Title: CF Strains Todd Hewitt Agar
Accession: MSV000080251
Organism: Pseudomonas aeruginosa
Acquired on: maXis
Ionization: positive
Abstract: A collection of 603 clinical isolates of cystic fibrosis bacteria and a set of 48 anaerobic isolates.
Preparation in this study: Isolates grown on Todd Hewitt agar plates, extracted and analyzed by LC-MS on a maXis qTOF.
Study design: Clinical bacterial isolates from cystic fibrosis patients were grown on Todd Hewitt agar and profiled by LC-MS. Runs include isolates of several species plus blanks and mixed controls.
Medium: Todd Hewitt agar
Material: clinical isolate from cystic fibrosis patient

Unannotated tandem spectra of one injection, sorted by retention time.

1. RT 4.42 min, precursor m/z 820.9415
116.073: 20%
157.883: 12%
200.110: 10%
213.123: 10%
213.159: 11%
215.133: 10%
217.143: 14%
224.141: 11%
229.164: 12%
230.111: 24%
230.157: 17%
244.128: 100%
245.109: 25%
274.088: 10%
280.140: 11%
284.121: 17%
292.104: 10%
300.163: 11%
379.654: 10%
413.195: 11%
429.199: 18%
433.199: 13%
441.246: 10%
517.308: 10%
580.258: 11%
583.826: 10%
611.364: 15%
620.342: 11%
626.840: 10%
644.296: 14%
656.322: 30%
700.330: 16%
718.404: 11%
747.399: 11%
769.401: 12%
788.442: 11%

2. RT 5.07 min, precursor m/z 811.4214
155.075: 10%
228.170: 13%
229.123: 13%
229.152: 12%
236.093: 12%
245.165: 14%
259.094: 13%
259.167: 10%
267.175: 10%
289.091: 12%
295.167: 11%
296.172: 10%
307.206: 12%
326.234: 12%
328.215: 10%
339.153: 12%
355.137: 10%
360.191: 16%
365.106: 10%
376.226: 24%
413.243: 10%
414.691: 12%
427.266: 12%
428.281: 10%
473.273: 100%
473.324: 14%
474.279: 29%
476.799: 10%
519.272: 9%
535.198: 11%
611.310: 12%
621.665: 12%
627.388: 11%
646.033: 11%
746.725: 12%
748.481: 11%

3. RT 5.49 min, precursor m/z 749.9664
107.968: 5%
133.086: 5%
205.916: 4%
206.859: 5%
244.170: 4%
245.109: 4%
245.903: 5%
264.133: 7%
264.183: 4%
265.092: 4%
265.141: 5%
266.150: 100%
266.207: 5%
267.152: 16%
284.162: 12%
291.122: 4%
309.240: 4%
383.708: 4%
384.724: 6%
393.727: 5%
394.228: 5%
405.240: 4%
422.393: 5%
505.788: 5%
506.300: 16%
506.805: 12%
507.304: 8%
507.820: 5%
508.981: 4%
509.312: 37%
510.303: 15%
547.900: 4%
559.717: 4%
664.831: 5%
698.009: 4%
732.554: 4%

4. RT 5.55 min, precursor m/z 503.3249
100.993: 12%
133.075: 15%
141.016: 12%
149.009: 19%
169.021: 12%
175.091: 13%
176.063: 12%
177.064: 15%
199.085: 16%
203.023: 12%
203.111: 13%
210.114: 16%
220.135: 12%
232.888: 16%
244.170: 94%
256.209: 17%
257.809: 12%
260.109: 14%
260.164: 100%
261.165: 19%
263.054: 18%
288.125: 12%
330.094: 14%
333.876: 14%
335.145: 16%
342.856: 12%
369.122: 14%
371.046: 12%
387.459: 12%
388.419: 12%
401.029: 18%
422.373: 14%
436.220: 13%
446.162: 13%
451.680: 17%
462.158: 14%

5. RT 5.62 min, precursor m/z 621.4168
132.040: 9%
149.009: 9%
165.077: 9%
169.016: 7%
176.063: 8%
191.111: 8%
225.124: 7%
230.241: 8%
235.044: 8%
242.152: 9%
286.199: 6%
320.692: 8%
329.217: 8%
335.141: 9%
337.073: 8%
368.195: 8%
374.747: 7%
380.964: 6%
384.001: 7%
384.924: 9%
393.963: 8%
399.121: 6%
408.967: 7%
433.071: 8%
464.885: 7%
485.043: 7%
486.120: 7%
489.220: 7%
507.297: 10%
510.122: 8%
511.159: 7%
538.007: 6%
540.005: 8%
558.021: 8%
574.121: 8%
621.418: 100%

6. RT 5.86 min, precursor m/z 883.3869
175.038: 9%
211.055: 8%
264.077: 8%
273.131: 11%
305.279: 8%
310.217: 10%
332.167: 14%
346.148: 7%
396.884: 7%
417.010: 9%
424.280: 8%
453.187: 100%
453.329: 12%
454.186: 32%
455.208: 10%
511.870: 10%
523.603: 8%
564.903: 8%
572.370: 9%
585.210: 10%
597.261: 8%
616.990: 9%
626.025: 9%
668.991: 8%
696.389: 8%
710.736: 8%
722.144: 9%
732.970: 9%
745.623: 8%
746.976: 8%
752.528: 9%
761.937: 11%
773.012: 9%
778.216: 9%
810.968: 7%
839.964: 9%

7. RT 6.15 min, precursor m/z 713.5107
134.106: 4%
151.050: 3%
164.985: 4%
169.016: 4%
195.111: 4%
197.993: 4%
206.154: 3%
227.972: 3%
230.108: 4%
272.265: 4%
281.263: 4%
282.277: 14%
283.286: 3%
296.161: 6%
297.121: 3%
299.304: 100%
300.305: 25%
301.333: 4%
304.096: 4%
343.008: 4%
387.049: 3%
395.741: 3%
412.173: 3%
434.694: 4%
437.190: 8%
444.740: 3%
479.076: 4%
485.507: 4%
523.972: 3%
537.311: 4%
571.086: 3%
589.137: 5%
597.256: 3%
602.012: 4%
619.021: 3%
666.977: 4%

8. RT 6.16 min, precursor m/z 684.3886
137.144: 4%
155.083: 3%
159.069: 4%
166.972: 4%
167.073: 4%
191.177: 3%
197.096: 5%
209.050: 4%
216.008: 3%
229.033: 5%
238.092: 3%
244.021: 4%
268.170: 3%
269.813: 4%
270.184: 100%
271.187: 20%
272.133: 4%
272.197: 7%
272.256: 4%
356.968: 4%
367.665: 3%
387.143: 4%
402.069: 3%
420.048: 3%
437.191: 13%
437.264: 4%
438.041: 4%
438.197: 4%
517.987: 4%
520.265: 3%
525.023: 5%
555.559: 5%
585.057: 3%
600.896: 4%
634.985: 3%
637.035: 5%

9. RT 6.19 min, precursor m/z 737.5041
84.043: 8%
99.083: 9%
117.093: 9%
117.112: 10%
148.004: 11%
148.033: 7%
151.009: 10%
169.018: 8%
185.162: 8%
222.219: 7%
225.127: 7%
264.268: 7%
280.250: 10%
320.169: 8%
322.261: 10%
323.307: 35%
324.312: 8%
325.061: 7%
326.068: 10%
371.054: 8%
376.967: 7%
397.261: 9%
415.238: 13%
437.190: 27%
437.247: 8%
438.191: 15%
438.274: 8%
459.867: 7%
473.216: 8%
478.933: 7%
571.747: 7%
576.128: 8%
617.354: 9%
628.978: 8%
665.038: 8%
737.501: 100%

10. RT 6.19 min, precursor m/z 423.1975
83.073: 12%
117.056: 13%
131.003: 14%
136.047: 13%
152.978: 13%
156.102: 12%
158.997: 15%
160.038: 10%
160.137: 12%
165.141: 12%
180.899: 11%
182.043: 12%
194.953: 10%
198.113: 15%
200.023: 16%
200.997: 17%
201.934: 11%
202.978: 11%
210.988: 11%
214.116: 15%
215.062: 11%
229.105: 11%
241.037: 11%
246.990: 10%
252.206: 17%
276.023: 10%
278.914: 16%
288.916: 12%
289.007: 12%
291.157: 10%
292.998: 12%
343.140: 11%
368.310: 17%
377.314: 14%
382.234: 12%
423.198: 100%

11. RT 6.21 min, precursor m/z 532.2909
105.067: 6%
110.071: 4%
118.082: 5%
119.086: 11%
133.061: 6%
139.170: 4%
147.067: 5%
151.008: 7%
155.083: 5%
203.069: 5%
212.087: 5%
229.150: 4%
267.871: 5%
290.967: 7%
321.241: 5%
325.004: 5%
333.883: 5%
352.752: 4%
356.150: 4%
359.252: 5%
360.677: 5%
362.261: 4%
373.739: 6%
375.170: 4%
379.093: 7%
399.757: 5%
412.004: 6%
423.866: 4%
437.192: 100%
438.195: 38%
438.272: 4%
440.198: 5%
453.287: 4%
501.275: 5%
507.449: 4%
513.031: 4%

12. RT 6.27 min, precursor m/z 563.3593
79.975: 3%
95.101: 3%
100.023: 4%
117.160: 4%
136.073: 4%
166.975: 3%
183.085: 3%
190.837: 3%
226.887: 3%
229.148: 3%
233.122: 3%
271.989: 3%
273.197: 3%
278.184: 4%
282.281: 3%
284.199: 8%
286.865: 3%
292.166: 29%
293.170: 7%
294.183: 100%
294.230: 9%
295.088: 3%
295.187: 11%
296.196: 3%
302.974: 3%
310.178: 3%
312.195: 6%
335.200: 3%
343.140: 5%
345.893: 3%
357.134: 3%
357.182: 3%
376.234: 4%
417.676: 3%
491.020: 3%
551.350: 3%

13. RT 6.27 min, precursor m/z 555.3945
65.056: 3%
70.958: 3%
77.987: 3%
89.105: 3%
100.871: 3%
123.114: 3%
128.172: 4%
159.071: 4%
161.902: 3%
171.155: 4%
196.157: 3%
197.024: 3%
238.749: 3%
239.124: 3%
242.939: 3%
253.170: 4%
270.183: 11%
271.195: 3%
272.198: 41%
272.882: 3%
273.200: 8%
274.210: 3%
284.200: 100%
284.285: 4%
285.206: 19%
286.266: 3%
307.126: 4%
311.191: 3%
343.148: 3%
351.021: 4%
368.951: 3%
369.161: 3%
374.178: 3%
402.951: 4%
409.003: 3%
416.170: 3%

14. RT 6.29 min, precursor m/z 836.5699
108.875: 3%
110.988: 2%
121.946: 2%
124.082: 3%
151.006: 2%
187.101: 2%
191.161: 2%
272.206: 3%
288.196: 2%
292.169: 13%
293.908: 2%
294.182: 100%
294.962: 2%
295.183: 24%
296.120: 2%
297.187: 3%
312.192: 4%
313.201: 2%
349.069: 2%
371.119: 2%
419.975: 2%
425.767: 4%
427.269: 4%
436.282: 3%
436.773: 2%
469.724: 2%
533.250: 2%
563.371: 5%
565.371: 12%
566.380: 3%
618.918: 2%
723.069: 2%

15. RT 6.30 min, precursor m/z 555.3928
110.094: 8%
127.085: 7%
145.015: 7%
193.988: 11%
202.104: 7%
209.884: 8%
212.139: 9%
225.064: 8%
233.155: 8%
245.133: 14%
269.138: 7%
270.184: 45%
271.223: 9%
272.130: 8%
272.200: 99%
273.201: 14%
274.220: 7%
279.010: 12%
283.183: 10%
284.199: 100%
285.207: 23%
288.197: 27%
292.859: 8%
312.715: 7%
318.049: 7%
325.976: 8%
327.996: 10%
338.919: 8%
350.850: 9%
365.918: 7%
373.966: 9%
391.076: 8%
409.293: 8%
415.238: 10%
431.084: 8%
540.195: 10%

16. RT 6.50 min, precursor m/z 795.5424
161.021: 16%
176.142: 14%
230.106: 9%
298.111: 12%
303.012: 12%
311.300: 12%
340.171: 9%
365.891: 10%
381.224: 8%
386.983: 10%
389.083: 9%
404.057: 9%
407.152: 8%
421.214: 8%
434.748: 11%
474.164: 10%
522.903: 12%
544.797: 8%
555.006: 13%
555.091: 9%
557.322: 11%
577.948: 10%
581.058: 8%
601.768: 8%
606.004: 12%
610.141: 12%
625.011: 11%
625.478: 11%
627.951: 14%
655.914: 9%
695.413: 8%
707.037: 9%
714.998: 12%
719.065: 9%
744.018: 9%
795.542: 100%

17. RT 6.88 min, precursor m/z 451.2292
101.059: 10%
103.092: 6%
105.069: 7%
131.003: 7%
156.983: 6%
181.140: 6%
193.084: 9%
196.204: 7%
201.133: 8%
202.109: 8%
205.159: 7%
212.119: 8%
220.200: 9%
229.075: 7%
269.128: 8%
270.215: 5%
280.111: 8%
285.174: 9%
289.058: 5%
306.868: 5%
310.921: 6%
321.230: 8%
324.187: 6%
330.004: 7%
336.048: 5%
347.307: 9%
351.871: 8%
352.908: 5%
354.078: 8%
356.217: 6%
393.212: 6%
413.268: 6%
418.192: 6%
449.339: 5%
449.385: 6%
451.230: 100%

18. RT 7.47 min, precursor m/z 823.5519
129.056: 5%
208.113: 8%
211.153: 7%
319.249: 5%
320.223: 6%
335.713: 5%
379.173: 8%
380.398: 8%
382.258: 5%
392.808: 5%
437.201: 5%
443.408: 8%
455.289: 10%
467.112: 5%
489.242: 9%
513.179: 5%
519.114: 7%
523.216: 6%
526.313: 5%
526.933: 5%
527.047: 7%
527.143: 8%
527.317: 100%
528.320: 51%
529.320: 6%
529.351: 9%
532.410: 8%
549.299: 13%
562.605: 6%
575.513: 6%
589.691: 9%
592.180: 7%
642.254: 5%
673.162: 7%
704.195: 7%
731.421: 5%

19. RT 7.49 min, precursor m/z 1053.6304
132.102: 4%
185.083: 4%
208.843: 4%
218.146: 4%
312.929: 4%
327.057: 6%
330.315: 4%
341.199: 4%
347.848: 5%
358.370: 5%
379.168: 8%
380.165: 4%
381.170: 4%
393.296: 5%
410.157: 5%
442.998: 5%
451.270: 6%
478.276: 4%
482.398: 5%
527.324: 5%
528.340: 4%
541.174: 4%
543.290: 7%
547.266: 4%
549.299: 100%
550.303: 40%
550.421: 6%
551.309: 15%
552.313: 4%
562.300: 4%
563.298: 4%
601.251: 4%
685.419: 7%
901.548: 4%
927.076: 4%
1049.657: 4%

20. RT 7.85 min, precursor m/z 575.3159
76.039: 4%
77.919: 6%
85.977: 6%
104.991: 7%
133.070: 5%
142.949: 6%
149.019: 10%
195.119: 5%
207.847: 4%
215.098: 10%
233.111: 8%
242.298: 5%
249.162: 5%
251.134: 4%
253.135: 5%
262.027: 4%
267.028: 5%
275.124: 6%
290.269: 4%
293.138: 4%
323.836: 4%
328.259: 4%
350.269: 4%
354.160: 6%
363.700: 4%
367.215: 5%
379.168: 100%
379.247: 4%
380.176: 19%
381.173: 6%
469.198: 5%
479.180: 4%
488.573: 4%
492.174: 4%
573.235: 5%
575.316: 10%

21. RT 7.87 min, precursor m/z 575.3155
102.067: 8%
104.989: 5%
111.082: 8%
116.067: 6%
118.993: 9%
143.135: 5%
149.017: 15%
153.067: 7%
159.059: 5%
181.110: 4%
189.978: 4%
204.911: 4%
207.182: 4%
215.099: 8%
219.115: 5%
233.111: 23%
247.042: 5%
267.148: 4%
284.187: 5%
297.270: 5%
322.324: 5%
341.161: 6%
371.145: 6%
379.169: 100%
380.177: 11%
381.178: 5%
409.256: 6%
427.314: 6%
452.043: 5%
455.320: 6%
468.285: 7%
499.415: 5%
509.219: 4%
527.343: 4%
554.911: 4%
575.317: 10%

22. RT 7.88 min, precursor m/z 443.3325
96.084: 6%
115.077: 6%
116.065: 9%
150.025: 11%
170.121: 11%
175.112: 6%
177.085: 10%
229.150: 8%
230.944: 7%
234.185: 11%
257.215: 13%
278.257: 5%
283.263: 17%
283.953: 10%
284.264: 14%
300.284: 9%
311.303: 11%
313.890: 8%
328.258: 7%
336.095: 9%
336.186: 8%
340.321: 7%
341.209: 6%
362.306: 8%
367.344: 10%
368.168: 8%
371.402: 7%
372.191: 10%
399.228: 10%
440.119: 5%
441.413: 8%
443.331: 100%

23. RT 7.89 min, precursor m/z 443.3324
117.091: 5%
131.078: 8%
132.095: 11%
135.112: 9%
151.106: 7%
157.089: 7%
174.909: 6%
191.015: 8%
222.180: 8%
236.023: 11%
242.146: 6%
248.112: 7%
253.173: 6%
260.115: 6%
266.996: 7%
283.260: 18%
284.271: 7%
284.928: 7%
295.064: 7%
298.062: 5%
302.299: 13%
305.042: 9%
321.205: 7%
324.323: 5%
332.312: 6%
335.035: 7%
344.234: 7%
347.136: 6%
351.021: 8%
371.241: 6%
381.329: 6%
382.230: 6%
383.432: 9%
403.294: 4%
441.292: 10%
443.332: 100%

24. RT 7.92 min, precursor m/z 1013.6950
82.942: 12%
276.932: 11%
349.235: 9%
350.180: 11%
353.202: 12%
355.266: 12%
356.285: 16%
379.185: 10%
426.103: 14%
444.836: 9%
467.202: 9%
486.024: 8%
490.597: 10%
529.016: 12%
563.378: 9%
574.973: 8%
575.322: 25%
632.242: 8%
663.444: 15%
667.295: 8%
672.770: 8%
685.228: 9%
685.429: 100%
685.550: 12%
686.342: 11%
686.443: 33%
686.972: 11%
690.232: 8%
696.236: 11%
749.427: 10%
790.659: 8%
849.432: 10%
884.226: 8%
949.073: 8%
1011.202: 8%
1011.430: 8%

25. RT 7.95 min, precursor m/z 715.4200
85.030: 14%
95.085: 12%
121.106: 11%
123.121: 13%
168.943: 14%
169.070: 11%
171.220: 14%
174.954: 11%
231.086: 17%
238.105: 12%
239.236: 15%
274.085: 14%
315.106: 11%
321.697: 13%
327.226: 11%
333.120: 14%
359.172: 12%
361.270: 13%
373.144: 14%
406.169: 12%
415.218: 11%
418.363: 13%
423.300: 12%
424.234: 16%
455.321: 13%
505.347: 14%
517.249: 12%
531.003: 18%
569.401: 13%
570.013: 13%
570.381: 13%
575.503: 23%
576.496: 21%
577.515: 100%
578.518: 21%
715.420: 49%

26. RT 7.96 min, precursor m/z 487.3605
153.134: 7%
160.031: 10%
164.924: 8%
166.985: 12%
173.077: 9%
175.929: 10%
194.052: 11%
202.970: 10%
226.154: 13%
233.110: 8%
252.140: 9%
257.886: 10%
263.042: 8%
265.776: 6%
266.120: 8%
271.219: 8%
313.028: 12%
326.234: 10%
340.322: 11%
344.892: 10%
346.289: 8%
348.089: 11%
353.230: 12%
359.131: 11%
398.300: 8%
407.160: 12%
413.923: 12%
414.271: 5%
433.332: 9%
434.247: 10%
437.198: 8%
469.190: 8%
475.121: 9%
485.262: 8%
485.302: 5%
487.361: 100%

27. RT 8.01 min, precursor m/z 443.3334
84.090: 9%
115.992: 4%
139.073: 7%
147.033: 6%
147.117: 11%
159.031: 10%
167.019: 10%
168.977: 6%
183.874: 11%
185.064: 8%
202.135: 6%
229.105: 8%
233.969: 9%
236.130: 8%
241.163: 9%
246.150: 11%
257.136: 7%
259.065: 6%
260.237: 8%
276.096: 13%
288.102: 5%
297.137: 7%
300.284: 8%
340.329: 9%
343.221: 8%
348.367: 10%
352.285: 5%
353.207: 5%
359.240: 7%
361.134: 7%
385.174: 12%
389.113: 6%
396.219: 7%
400.253: 9%
406.233: 11%
443.333: 100%

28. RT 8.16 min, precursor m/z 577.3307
87.042: 4%
104.993: 5%
107.966: 5%
149.019: 9%
153.170: 5%
177.122: 6%
179.056: 4%
185.132: 4%
212.904: 5%
213.956: 4%
215.098: 4%
222.027: 8%
223.160: 4%
233.042: 6%
233.113: 16%
233.153: 5%
234.118: 4%
243.131: 6%
245.141: 6%
261.144: 8%
275.122: 4%
305.123: 4%
376.951: 4%
379.170: 100%
380.173: 20%
381.170: 6%
407.200: 43%
407.260: 7%
408.205: 6%
409.202: 6%
419.421: 5%
446.474: 5%
520.270: 4%
562.162: 6%
575.405: 9%
577.329: 10%

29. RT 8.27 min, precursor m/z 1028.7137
166.136: 6%
194.085: 7%
235.132: 9%
302.099: 8%
307.876: 8%
322.982: 7%
360.357: 7%
362.284: 8%
363.371: 11%
365.133: 10%
365.258: 14%
367.075: 7%
367.170: 8%
367.376: 6%
368.443: 6%
383.709: 6%
507.020: 8%
564.006: 6%
637.307: 7%
670.926: 9%
676.628: 6%
685.433: 100%
686.444: 49%
687.447: 18%
692.560: 12%
693.617: 6%
703.442: 7%
711.457: 6%
712.497: 6%
726.473: 8%
729.471: 6%
751.417: 8%
752.408: 9%
985.402: 6%
986.950: 7%
1025.044: 8%

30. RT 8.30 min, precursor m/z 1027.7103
215.071: 6%
280.074: 5%
307.858: 5%
346.877: 6%
350.962: 4%
352.957: 6%
361.297: 6%
365.134: 5%
365.267: 4%
366.279: 4%
369.199: 5%
369.233: 5%
478.489: 4%
561.827: 4%
602.988: 4%
616.951: 4%
629.571: 4%
652.618: 4%
658.476: 5%
682.608: 4%
684.489: 4%
685.212: 4%
685.302: 6%
685.431: 100%
685.536: 4%
685.925: 4%
686.440: 47%
687.066: 5%
687.435: 14%
688.463: 4%
688.995: 4%
703.446: 5%
717.509: 5%
869.029: 6%
981.648: 7%
1017.236: 4%

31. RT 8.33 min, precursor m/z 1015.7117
203.054: 3%
221.148: 3%
293.138: 3%
306.127: 3%
350.906: 3%
351.222: 3%
353.263: 3%
354.145: 3%
354.890: 4%
355.274: 5%
356.750: 4%
363.067: 3%
407.741: 4%
445.818: 3%
567.628: 3%
604.903: 4%
650.193: 4%
663.437: 4%
663.792: 4%
684.240: 3%
685.201: 4%
685.246: 3%
685.302: 4%
685.435: 100%
685.527: 10%
686.207: 3%
686.438: 38%
687.051: 3%
687.439: 16%
688.250: 3%
688.457: 4%
689.340: 3%
727.453: 3%
753.439: 4%
890.468: 3%
928.190: 3%

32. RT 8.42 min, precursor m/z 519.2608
80.053: 12%
89.006: 15%
110.094: 10%
111.084: 10%
125.056: 7%
151.074: 7%
185.137: 8%
186.954: 9%
201.085: 14%
213.125: 6%
233.228: 7%
242.285: 10%
251.048: 16%
269.046: 7%
299.200: 10%
307.105: 15%
308.117: 10%
313.183: 11%
325.115: 12%
363.173: 7%
364.163: 9%
405.217: 9%
420.248: 6%
451.207: 5%
475.294: 10%
477.238: 10%
477.286: 7%
485.117: 11%
493.172: 6%
502.081: 6%
502.228: 8%
510.553: 6%
517.289: 11%
517.352: 20%
517.385: 8%
519.260: 100%

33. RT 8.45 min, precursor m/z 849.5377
186.218: 7%
207.260: 6%
242.112: 5%
266.954: 6%
351.260: 4%
353.255: 4%
354.275: 5%
379.286: 5%
380.309: 5%
387.245: 6%
416.247: 6%
438.166: 5%
494.373: 6%
497.284: 5%
504.105: 4%
515.005: 6%
515.885: 7%
517.213: 5%
517.313: 6%
519.259: 100%
519.320: 8%
520.261: 51%
520.301: 7%
520.353: 8%
521.266: 11%
522.298: 5%
523.571: 5%
546.339: 6%
560.193: 6%
578.516: 4%
599.308: 5%
607.399: 5%
691.660: 5%
788.476: 4%
846.620: 6%
847.633: 5%

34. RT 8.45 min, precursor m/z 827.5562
93.076: 8%
97.100: 8%
135.003: 10%
164.926: 6%
165.115: 8%
165.922: 14%
166.098: 8%
167.134: 8%
167.927: 13%
267.019: 7%
331.226: 7%
351.211: 7%
353.271: 32%
353.329: 7%
354.268: 7%
373.267: 7%
379.283: 11%
380.286: 8%
380.945: 8%
384.137: 7%
425.140: 7%
432.112: 7%
468.196: 7%
471.363: 6%
493.379: 6%
497.203: 7%
497.278: 100%
498.280: 57%
498.373: 7%
499.298: 8%
501.453: 7%
517.286: 8%
540.338: 8%
643.050: 7%
762.574: 7%
782.342: 8%

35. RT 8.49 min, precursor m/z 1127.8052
240.088: 2%
282.853: 2%
314.046: 3%
328.141: 2%
329.067: 2%
345.967: 3%
350.318: 2%
379.291: 2%
382.060: 2%
384.457: 3%
399.197: 2%
409.181: 2%
433.755: 3%
436.795: 2%
443.367: 3%
448.425: 2%
457.905: 3%
462.361: 2%
464.919: 2%
465.007: 2%
465.355: 100%
466.359: 34%
467.362: 11%
468.439: 10%
468.514: 4%
469.010: 3%
469.447: 3%
470.458: 4%
519.267: 3%
551.472: 2%
552.514: 2%
685.439: 5%
686.439: 3%
745.001: 2%
993.244: 2%

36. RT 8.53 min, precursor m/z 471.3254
84.083: 22%
102.093: 10%
105.073: 12%
142.956: 13%
184.883: 13%
207.907: 14%
251.045: 56%
258.144: 12%
261.261: 12%
264.187: 10%
277.173: 12%
279.120: 11%
287.174: 13%
307.109: 62%
311.294: 81%
312.293: 36%
313.300: 13%
321.244: 15%
328.324: 15%
340.141: 15%
363.177: 23%
368.351: 100%
369.252: 10%
369.356: 70%
370.361: 11%
372.368: 12%
411.345: 10%
414.215: 13%
419.270: 13%
425.336: 13%
468.442: 34%
469.262: 13%
469.312: 16%
469.447: 10%
471.325: 56%

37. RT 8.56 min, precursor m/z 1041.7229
313.982: 5%
326.349: 5%
337.281: 5%
365.948: 5%
375.274: 5%
376.316: 13%
378.296: 9%
379.282: 9%
380.309: 4%
381.158: 5%
381.197: 6%
383.206: 4%
429.112: 5%
505.985: 5%
515.216: 5%
568.433: 5%
570.368: 5%
595.590: 5%
620.263: 4%
622.041: 5%
656.371: 5%
664.448: 6%
683.465: 5%
685.014: 7%
685.253: 5%
685.436: 100%
685.551: 16%
685.622: 6%
686.439: 49%
686.520: 4%
687.442: 21%
688.438: 5%
693.375: 4%
703.467: 5%
727.452: 5%
953.518: 4%

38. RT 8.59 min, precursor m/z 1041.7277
164.014: 5%
257.752: 6%
279.765: 5%
334.843: 5%
354.849: 4%
368.218: 5%
370.981: 4%
373.178: 4%
375.280: 6%
376.316: 8%
377.287: 6%
379.280: 11%
379.367: 7%
380.324: 4%
421.328: 5%
535.239: 4%
537.569: 4%
563.510: 5%
577.517: 4%
586.736: 5%
612.411: 4%
642.476: 5%
652.136: 6%
657.508: 4%
682.276: 4%
685.435: 100%
685.498: 12%
686.440: 66%
687.449: 26%
687.509: 5%
688.229: 4%
703.428: 5%
707.951: 4%
726.472: 5%
738.632: 5%
922.385: 4%

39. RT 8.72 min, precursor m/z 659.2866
142.164: 11%
172.079: 9%
227.202: 9%
229.027: 9%
251.134: 10%
327.075: 10%
333.132: 9%
333.999: 9%
337.098: 12%
339.032: 10%
343.129: 10%
347.384: 9%
381.310: 8%
427.109: 10%
438.195: 9%
439.202: 32%
439.329: 10%
440.224: 12%
463.369: 9%
495.268: 100%
495.335: 15%
496.262: 16%
497.947: 16%
520.265: 11%
550.090: 11%
551.328: 67%
552.319: 13%
554.819: 10%
575.074: 9%
583.250: 11%
588.562: 8%
607.393: 46%
607.478: 9%
608.399: 14%
612.623: 10%
659.289: 75%

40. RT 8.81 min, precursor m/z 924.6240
118.089: 16%
203.006: 11%
210.048: 13%
242.843: 11%
251.745: 12%
260.164: 90%
261.164: 21%
262.262: 13%
265.067: 12%
313.281: 12%
326.787: 12%
415.221: 11%
439.340: 12%
446.242: 12%
514.472: 11%
591.527: 33%
592.537: 13%
597.848: 13%
638.425: 12%
643.186: 11%
652.978: 11%
663.469: 14%
685.448: 14%
687.420: 11%
690.055: 11%
722.870: 11%
746.372: 13%
790.000: 15%
828.451: 11%
908.371: 15%
921.620: 20%
921.640: 18%
921.823: 12%
922.009: 100%
922.656: 12%
923.015: 47%
